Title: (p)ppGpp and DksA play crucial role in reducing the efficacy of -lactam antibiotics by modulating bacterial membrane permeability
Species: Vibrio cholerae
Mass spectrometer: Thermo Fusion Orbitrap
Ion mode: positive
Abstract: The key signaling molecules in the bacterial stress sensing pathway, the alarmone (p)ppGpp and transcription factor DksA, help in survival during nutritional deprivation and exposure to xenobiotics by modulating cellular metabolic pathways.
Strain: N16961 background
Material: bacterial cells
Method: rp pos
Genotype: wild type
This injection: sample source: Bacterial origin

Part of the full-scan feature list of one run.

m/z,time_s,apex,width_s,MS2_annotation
148.9758,26,8.0e4,9,
119.0191,33,7.3e5,7,
84.9599,33,6.8e5,7,
105.0035,33,6.0e5,7,
102.9704,33,5.5e5,7,
86.9929,33,4.0e5,7,
116.9860,33,2.8e5,5,
130.9653,33,2.5e5,5,
285.1911,33,1.7e5,5,
121.0166,33,1.1e5,5,
301.1687,33,1.1e5,5,
145.0346,33,1.1e5,5,
162.9914,33,9.4e4,5,
134.9965,33,8.6e4,5,
161.0122,33,7.7e4,5,
125.9863,33,5.7e4,5,
147.1129,34,1.8e5,7,
239.1982,36,2.0e6,7,
158.9641,36,1.5e6,5,
297.2400,36,3.8e5,9,
467.1019,36,2.6e5,7,
155.0679,36,2.2e5,7,
136.0733,36,2.0e5,7,
283.2243,36,1.9e5,9,
393.0831,36,1.7e5,9,
309.2036,36,1.3e5,7,
255.1566,36,1.2e5,9,
161.0937,36,1.1e5,7,
141.0888,36,7.3e4,7,
301.1410,36,7.0e4,7,
215.1254,36,6.1e4,9,
185.1148,36,5.8e4,9,
115.0366,36,5.6e4,11,
255.1720,38,2.9e5,7,
80.9480,40,6.7e5,5,
142.9481,40,2.7e5,7,
157.1699,40,1.9e5,9,
305.0009,40,8.0e4,7,
98.9844,42,8.4e5,7,
203.0526,42,2.5e5,5,
399.1445,42,2.1e5,5,S-adenosyl-L-methionine; C15H22N6O5S [M+H]+
283.0190,42,1.7e5,9,
147.0765,42,1.7e5,7,
173.0210,42,1.6e5,7,
195.0029,42,1.1e5,5,
90.0551,42,1.1e5,11,
261.0370,42,5.9e4,9,
148.0605,43,2.3e7,7,C5H9NO4 [M+H]+
130.0500,43,2.4e6,7,
102.0551,43,4.5e5,5,
84.0445,43,3.8e5,5,C4H6NO+
176.1030,43,2.5e5,5,Citrulline; C6H13N3O3 [M+H]+
120.0656,43,2.1e5,7,C4H10NO3+
118.0863,43,1.5e5,5,C5H12NO2+
291.1299,43,7.8e4,5,
237.0904,43,7.4e4,7,
449.1163,43,7.0e4,5,
490.1767,47,5.7e5,5,
365.1055,47,3.1e5,7,
204.0866,47,1.4e5,9,
244.0792,47,7.1e4,5,
342.1297,47,6.9e4,9,
116.0707,49,2.6e6,5,
162.0762,49,1.0e6,9,C6H12NO4+
117.1023,49,3.2e5,7,
235.0925,49,2.9e5,7,
427.0953,49,2.6e5,5,
325.1130,49,2.3e5,7,
100.0758,49,1.6e5,7,
70.0653,49,1.4e5,5,
608.0890,49,1.4e5,9,
360.1500,49,1.3e5,7,
161.0921,49,1.3e5,5,
222.0972,49,9.8e4,9,
268.0850,49,9.2e4,5,
131.1180,50,3.4e6,7,C6H15N2O+
324.0593,50,1.2e6,7,
560.0790,50,8.9e5,12,C15H24N5O14P2+
114.0915,50,8.1e5,296,C6H12NO+
291.1187,50,3.6e5,7,
667.2292,50,2.0e5,7,
829.2820,50,1.5e5,7,
649.2186,50,1.4e5,7,
428.0368,50,1.4e5,21,
487.1659,50,1.4e5,7,
527.1584,50,1.2e5,7,
144.0656,50,9.7e4,9,
620.1002,50,9.6e4,7,
249.1081,50,8.5e4,5,
219.0976,50,7.0e4,5,
689.2112,50,6.8e4,9,
522.2031,50,6.6e4,7,
347.0252,50,6.2e4,7,
377.1304,50,5.9e4,7,
247.1290,52,1.0e6,7,
157.0108,57,2.3e5,11,
218.9812,59,5.7e4,12,
174.0873,61,7.2e4,14,
157.0352,63,6.2e4,9,
79.0214,64,1.5e6,9,
101.0033,64,3.7e5,9,
231.6134,64,3.2e5,9,
462.2196,64,8.1e4,9,
245.1132,64,6.7e4,7,
247.1290,66,1.2e6,11,
136.0618,66,9.2e4,12,
152.0568,68,4.6e5,9,guanine; C5H5N5O [M+H]+
242.5620,68,6.9e4,9,
244.0928,70,6.1e4,9,
348.0706,72,5.4e6,12,
118.0864,72,1.3e6,9,
72.0810,72,2.9e5,9,
370.0524,72,1.2e5,19,
695.1335,72,1.2e5,9,C20H29N10O14P2+
217.1295,72,7.9e4,14,
349.0676,72,7.9e4,18,
148.0969,73,4.3e5,7,C6H14NO3+
245.0632,73,2.3e5,9,
113.0347,73,1.8e5,7,
130.0863,73,6.7e4,11,
123.0554,75,4.5e6,7,C6H6N2O [M+H]+
364.0653,75,4.6e5,28,
124.0394,79,4.6e6,9,
141.9587,79,9.0e4,244,
137.1327,80,8.5e5,299,
308.0911,80,1.2e5,14,
139.0503,82,1.2e5,14,C6H7N2O2+
133.0319,86,1.0e5,9,C5H9O2S+
171.0264,86,5.8e4,9,
150.0585,87,7.5e5,9,Methionine; C5H11NO2S [M+H]+
220.0816,89,6.0e4,16,
371.1015,91,1.3e6,221,
245.0632,93,7.8e4,11,
216.1707,94,3.9e5,21,C10H22N3O2+
153.1276,96,7.1e5,298,
159.0278,96,2.4e5,12,
81.0700,96,2.3e5,299,
462.1467,96,6.4e4,457,
137.0459,98,1.7e6,11,
295.0663,98,1.8e5,11,C10H8N8NaO2+
273.0843,98,1.5e5,7,C10H9N8O2+
275.1350,98,8.3e4,19,
373.0982,100,2.3e5,219,
210.0609,100,8.0e4,14,
215.0162,102,1.5e5,12,
446.1192,107,2.7e5,441,
130.0499,110,1.5e5,11,
332.0755,110,1.3e5,21,
148.9758,110,8.0e4,74,
248.0319,116,3.2e5,11,Pyridoxal 5'-phosphate; C8H10NO6P [M+H]+
266.0424,116,6.4e4,9,
101.0235,130,7.8e4,9,
218.9587,130,6.3e4,11,
206.0482,133,3.1e5,12,C7H12NO4S+
118.9427,149,9.1e4,120,
148.9758,149,8.2e4,16,
149.9611,151,9.2e4,165,
297.0825,165,1.4e5,205,
182.0812,169,2.8e5,12,C9H12NO3+
102.9704,171,1.2e5,181,
177.9559,171,8.8e4,163,
132.1021,176,1.4e6,11,C6H14NO2+
86.0966,176,2.7e5,11,C5H12N+
372.1001,178,2.8e5,209,
89.0599,187,1.2e5,186,
148.9758,187,8.0e4,41,
307.0834,188,5.9e5,21,
221.1537,188,4.5e5,219,C14H21O2+
223.0637,188,2.9e5,202,
132.1020,192,2.8e6,7,C6H14NO2+
86.0966,192,4.8e5,9,
234.2428,195,1.1e5,299,C13H32NO2+
445.1202,199,9.3e5,443,
152.0567,201,5.5e4,11,
269.1014,213,5.7e4,7,
268.1042,215,3.0e6,7,
136.0618,215,7.0e4,11,
234.0972,220,8.2e4,43,
169.0471,224,1.3e5,7,
129.0547,224,7.3e4,7,
273.1809,229,7.6e4,5,C13H25N2O4+
261.1445,231,7.9e4,5,
284.0991,233,3.0e6,7,C10H14N5O5+
269.0882,233,2.7e6,7,
137.0459,233,2.7e6,7,
291.0701,233,7.1e5,9,
152.0568,233,5.3e5,7,C5H6N5O+
306.0809,233,1.5e5,7,
307.0440,233,6.8e4,7,
194.1176,234,1.6e5,28,C11H16NO2+
247.1289,238,9.5e4,7,Val-Glu; C10H18N2O5 [M+H]+
219.1339,240,9.7e4,7,
375.1147,242,1.6e5,5,
362.1559,247,7.5e4,5,C14H24N3O8+
263.0697,249,4.7e5,7,C9H15N2O5S+
480.1284,249,1.4e5,12,C17H26N3O11S+
195.1233,250,1.4e5,7,
162.9914,250,6.2e4,27,
464.0814,252,2.0e5,9,2-[[9-[(2S;3S;4R;5R)-3;4-dihydroxy-5-(phosphonooxymethyl)oxolan-2-yl]purin-6-yl]amino]butanedioic acid; C14H18N5O11P [M+H]+
619.6604,261,5.9e4,9,
